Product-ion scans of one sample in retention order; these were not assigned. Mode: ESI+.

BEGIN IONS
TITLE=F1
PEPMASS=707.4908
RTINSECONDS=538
707.4919 100
END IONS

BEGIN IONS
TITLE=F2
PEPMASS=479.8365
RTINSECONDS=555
133.0872 54
144.0794 100
166.0892 64
177.1134 70
333.1866 48
377.2224 58
END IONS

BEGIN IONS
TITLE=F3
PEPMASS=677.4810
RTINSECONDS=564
677.4805 100
END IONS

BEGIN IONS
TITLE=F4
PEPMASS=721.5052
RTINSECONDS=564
721.5062 100
END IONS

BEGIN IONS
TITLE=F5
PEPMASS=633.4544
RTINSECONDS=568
633.2601 1
633.4551 100
END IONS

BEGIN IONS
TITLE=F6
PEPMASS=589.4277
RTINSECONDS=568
411.3572 2
589.4270 100
END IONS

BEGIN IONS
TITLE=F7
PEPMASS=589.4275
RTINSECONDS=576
588.0367 6
588.3645 5
589.4271 100
END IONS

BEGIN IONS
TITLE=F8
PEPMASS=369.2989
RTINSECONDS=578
219.0898 5
275.0815 14
276.0864 4
293.0866 3
311.2968 3
325.3275 3
369.2985 100
END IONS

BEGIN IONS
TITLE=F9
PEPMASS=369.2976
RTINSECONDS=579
106.0906 3
219.0947 3
275.0792 15
276.0801 4
324.3242 7
325.3290 4
369.2972 100
END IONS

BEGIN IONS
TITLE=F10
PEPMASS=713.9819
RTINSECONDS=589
133.0899 52
144.0769 81
166.0912 71
177.1136 80
188.1046 54
333.1896 79
377.2174 100
END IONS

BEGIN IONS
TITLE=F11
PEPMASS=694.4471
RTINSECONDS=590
133.0877 5
144.0761 8
166.0908 7
177.1132 8
188.1031 4
333.1951 4
377.2169 4
419.2244 4
691.4966 42
692.4922 27
694.4447 100
END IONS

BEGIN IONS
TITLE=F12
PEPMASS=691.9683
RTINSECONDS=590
124.0812 48
133.0878 65
144.0771 100
166.0893 96
177.1136 78
377.2150 49
END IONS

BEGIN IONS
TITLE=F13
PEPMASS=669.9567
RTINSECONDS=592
133.0856 38
144.0733 42
166.0918 62
177.1125 100
178.1193 27
188.1040 25
221.1430 31
232.1300 27
377.2147 39
419.2095 29
421.2375 43
END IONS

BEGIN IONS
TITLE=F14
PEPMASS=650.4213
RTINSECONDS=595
144.0777 8
166.0906 9
221.1413 7
647.4698 99
648.4735 66
650.4211 100
END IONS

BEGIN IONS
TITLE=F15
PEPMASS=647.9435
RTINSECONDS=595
144.0773 98
166.0892 90
177.1125 100
221.1412 76
377.2112 56
END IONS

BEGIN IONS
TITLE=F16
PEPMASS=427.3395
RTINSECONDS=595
339.3245 21
427.3403 100
END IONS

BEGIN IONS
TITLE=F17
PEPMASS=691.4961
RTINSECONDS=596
691.4939 100
END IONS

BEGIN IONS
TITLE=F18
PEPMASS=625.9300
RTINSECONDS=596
133.0875 100
144.0775 50
166.0922 59
177.1129 52
221.1377 50
283.2636 82
284.2673 43
333.1910 42
377.2212 38
421.2303 32
427.2995 39
END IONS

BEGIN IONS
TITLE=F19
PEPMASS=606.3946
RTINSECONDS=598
133.0871 5
144.0772 4
166.0908 5
177.1109 4
283.2651 4
377.2224 3
603.4434 70
604.4479 64
606.3937 100
END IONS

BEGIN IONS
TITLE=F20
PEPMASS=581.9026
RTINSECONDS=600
133.0857 100
144.0758 57
166.0890 25
177.1130 68
283.2629 87
284.2693 31
333.1917 39
377.2127 31
413.2825 27
485.3528 24
END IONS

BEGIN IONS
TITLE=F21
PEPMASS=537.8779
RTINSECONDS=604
133.0865 52
144.0780 33
166.0871 100
177.1141 22
283.2638 21
333.1875 27
377.2097 53
421.2450 24
END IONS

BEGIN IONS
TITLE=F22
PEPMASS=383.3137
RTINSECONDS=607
214.2525 6
324.3244 4
324.3633 3
338.3749 3
368.3888 8
383.3125 100
END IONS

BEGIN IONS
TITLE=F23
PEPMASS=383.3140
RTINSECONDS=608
214.2537 6
368.3922 3
383.3136 100
END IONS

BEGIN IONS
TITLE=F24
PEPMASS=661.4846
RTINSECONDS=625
661.4851 100
END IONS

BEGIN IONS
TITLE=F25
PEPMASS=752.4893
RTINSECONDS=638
133.0858 9
144.0760 5
166.0903 7
221.1380 4
752.4897 100
END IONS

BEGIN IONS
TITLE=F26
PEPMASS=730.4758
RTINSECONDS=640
133.0865 6
166.0911 3
177.1139 5
188.1030 7
421.2351 4
728.5092 5
730.4736 100
END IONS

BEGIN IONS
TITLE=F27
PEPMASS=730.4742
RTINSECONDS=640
133.0880 8
144.0782 5
177.1112 6
178.1132 3
377.2139 3
728.4891 3
730.4760 100
END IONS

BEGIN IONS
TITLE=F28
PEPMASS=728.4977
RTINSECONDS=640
117.0916 42
133.0857 81
144.0768 100
166.0865 48
177.1104 73
221.1416 47
232.1262 41
333.1810 34
421.2383 35
728.5067 50
END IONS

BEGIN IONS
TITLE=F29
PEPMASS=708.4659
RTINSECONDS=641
133.0858 6
144.0762 5
166.0895 4
177.1158 4
188.1026 4
289.1632 4
708.4589 100
END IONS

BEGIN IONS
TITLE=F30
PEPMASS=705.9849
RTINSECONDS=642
133.0863 77
144.0763 86
166.0894 100
177.1125 58
178.1182 29
188.1006 34
210.1169 31
221.1387 28
333.1897 35
377.2181 27
419.2263 30
469.3410 27
END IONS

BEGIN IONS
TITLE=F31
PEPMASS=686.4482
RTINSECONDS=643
133.0856 3
144.0772 7
166.0900 4
177.1099 6
188.1024 3
221.1437 3
232.1295 2
333.1903 3
377.2111 3
378.2151 2
686.4479 100
END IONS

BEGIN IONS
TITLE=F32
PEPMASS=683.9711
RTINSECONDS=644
117.0944 35
133.0856 100
144.0782 94
166.0917 66
177.1135 63
232.1310 51
253.2873 41
331.1678 42
333.1868 43
421.2450 42
657.3666 31
END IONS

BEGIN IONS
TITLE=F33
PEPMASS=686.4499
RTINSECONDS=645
97.1021 3
133.0856 7
144.0768 9
166.0916 5
177.1133 6
243.1202 2
377.2129 4
463.2462 2
686.4501 100
END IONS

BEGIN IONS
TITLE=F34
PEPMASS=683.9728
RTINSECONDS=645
133.0869 68
134.0916 28
144.0771 44
166.0914 78
175.0938 34
177.1118 100
210.1147 33
333.1869 37
334.1868 32
513.3691 30
529.3498 30
END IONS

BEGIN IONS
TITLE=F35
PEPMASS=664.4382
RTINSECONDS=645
133.0872 5
144.0787 4
166.0904 3
177.1129 3
178.1196 3
188.1077 3
314.2468 2
333.1884 2
377.2180 5
469.3551 3
664.4360 100
END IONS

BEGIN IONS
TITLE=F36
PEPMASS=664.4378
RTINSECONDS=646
131.0723 2
133.0854 5
144.0783 7
166.0897 2
177.1121 4
221.1373 3
232.1250 2
377.2159 2
419.2239 2
421.2414 3
499.3545 2
613.3272 2
664.4368 100
END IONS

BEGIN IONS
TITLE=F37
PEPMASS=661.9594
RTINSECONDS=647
133.0873 51
144.0770 100
166.0887 53
177.1123 45
188.1031 46
210.1171 39
221.1388 22
287.1450 22
377.2179 24
421.2462 22
485.3510 18
569.3137 18
657.3446 18
659.4719 26
END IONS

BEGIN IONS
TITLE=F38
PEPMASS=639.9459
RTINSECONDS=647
133.0855 94
134.0925 23
144.0761 72
166.0908 40
177.1118 100
188.1024 53
210.1192 32
283.2565 26
375.2012 24
377.2158 49
421.2383 26
427.2991 24
529.3739 25
613.3384 31
END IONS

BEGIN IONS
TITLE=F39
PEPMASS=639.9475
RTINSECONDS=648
117.0925 14
133.0865 100
144.0770 48
166.0905 22
177.1137 52
188.1060 32
221.1423 17
265.1662 12
284.2707 11
333.1867 13
377.2186 29
421.2408 12
499.3524 16
613.3392 14
END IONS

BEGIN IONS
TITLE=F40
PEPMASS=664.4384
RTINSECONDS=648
133.0871 9
144.0766 7
166.0918 7
333.1876 8
377.2122 8
664.4388 100
END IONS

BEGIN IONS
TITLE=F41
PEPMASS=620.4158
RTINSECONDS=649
133.0874 8
144.0767 13
166.0908 5
177.1128 9
265.1612 5
333.1937 6
377.2150 5
618.4521 5
620.4101 100
END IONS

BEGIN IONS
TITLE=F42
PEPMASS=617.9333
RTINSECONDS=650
117.0891 24
133.0868 80
144.0759 62
166.0905 43
177.1123 100
188.1033 35
221.1382 25
333.1882 21
375.2058 21
377.2143 21
421.2395 47
569.3214 19
613.3395 38
615.4437 91
END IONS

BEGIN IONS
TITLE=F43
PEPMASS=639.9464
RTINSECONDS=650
133.0882 100
144.0768 55
166.0906 71
177.1103 45
210.1171 30
221.1396 26
283.2628 43
289.1650 29
309.2805 25
333.1871 44
377.2130 41
471.3315 28
END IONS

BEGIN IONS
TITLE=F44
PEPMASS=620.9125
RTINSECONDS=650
133.0888 2
144.0767 6
166.0920 5
177.1143 5
188.1053 3
210.1161 1
289.1645 3
333.1879 2
377.2162 2
421.2482 2
620.9130 100
END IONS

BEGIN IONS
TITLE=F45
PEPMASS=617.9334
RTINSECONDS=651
133.0847 100
144.0776 91
166.0917 59
177.1114 85
188.1039 72
221.1366 57
333.1917 41
334.1884 45
377.2151 31
419.2214 46
421.2394 55
479.2467 36
613.3488 56
615.4448 49
END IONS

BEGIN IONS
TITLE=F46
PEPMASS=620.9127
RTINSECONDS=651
144.0785 6
166.0906 3
177.1118 7
221.1381 5
333.1907 4
377.2155 4
613.3402 5
620.9118 100
END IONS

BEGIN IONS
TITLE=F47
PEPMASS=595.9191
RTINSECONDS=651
124.0813 31
133.0854 76
134.0909 31
144.0765 100
166.0907 58
177.1115 54
188.1002 33
210.1147 21
333.1906 44
377.2140 23
421.2391 34
463.2562 23
485.3365 23
569.3156 24
END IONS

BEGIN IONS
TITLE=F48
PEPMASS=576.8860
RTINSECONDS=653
133.0883 11
144.0795 10
177.1132 11
188.1025 8
525.2954 7
576.8850 100
END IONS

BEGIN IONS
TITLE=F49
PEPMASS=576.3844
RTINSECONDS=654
133.0865 6
144.0761 8
166.0880 4
177.1118 10
178.1193 3
188.1057 3
210.1199 3
221.1341 3
333.1884 5
377.2119 3
419.2196 4
421.2375 3
481.2477 3
576.3837 100
END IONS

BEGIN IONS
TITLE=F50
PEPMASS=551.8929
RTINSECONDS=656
102.0682 42
133.0862 75
144.0766 67
177.1097 100
221.1364 61
377.2146 47
419.2160 41
525.2946 56
END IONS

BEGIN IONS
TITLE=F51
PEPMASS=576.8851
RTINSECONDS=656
144.0719 14
576.8823 100
END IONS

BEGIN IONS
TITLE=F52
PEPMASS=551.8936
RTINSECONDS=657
133.0845 100
144.0741 52
166.0924 50
177.1130 54
289.1670 36
309.1921 33
333.1902 48
377.2158 76
END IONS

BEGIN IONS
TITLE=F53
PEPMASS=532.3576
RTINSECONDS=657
133.0882 6
144.0744 6
221.1396 5
377.2216 10
525.2953 8
532.3576 100
END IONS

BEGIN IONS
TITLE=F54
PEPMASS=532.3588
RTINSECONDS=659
133.0859 6
144.0769 6
166.0882 3
177.1124 6
333.1864 4
377.2099 2
419.2205 3
421.2373 4
525.2827 4
532.3573 100
END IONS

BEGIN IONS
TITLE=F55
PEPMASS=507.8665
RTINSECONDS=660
133.0865 100
144.0767 52
166.0900 30
177.1133 40
188.1064 33
221.1380 43
333.1838 30
377.2088 35
421.2468 33
481.2566 40
END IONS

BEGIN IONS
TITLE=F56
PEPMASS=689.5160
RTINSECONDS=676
687.4979 3
689.5159 100
END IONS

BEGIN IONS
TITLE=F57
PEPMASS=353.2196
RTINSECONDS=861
124.0881 29
148.0877 63
149.0901 7
189.1129 6
230.1411 100
231.1428 25
254.1452 5
271.1624 6
END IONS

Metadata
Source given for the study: Homo sapiens
Acquired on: maXis
Health: no asthma
Material: child mattress dust
Title: Mattress Dust
Keywords: asthma
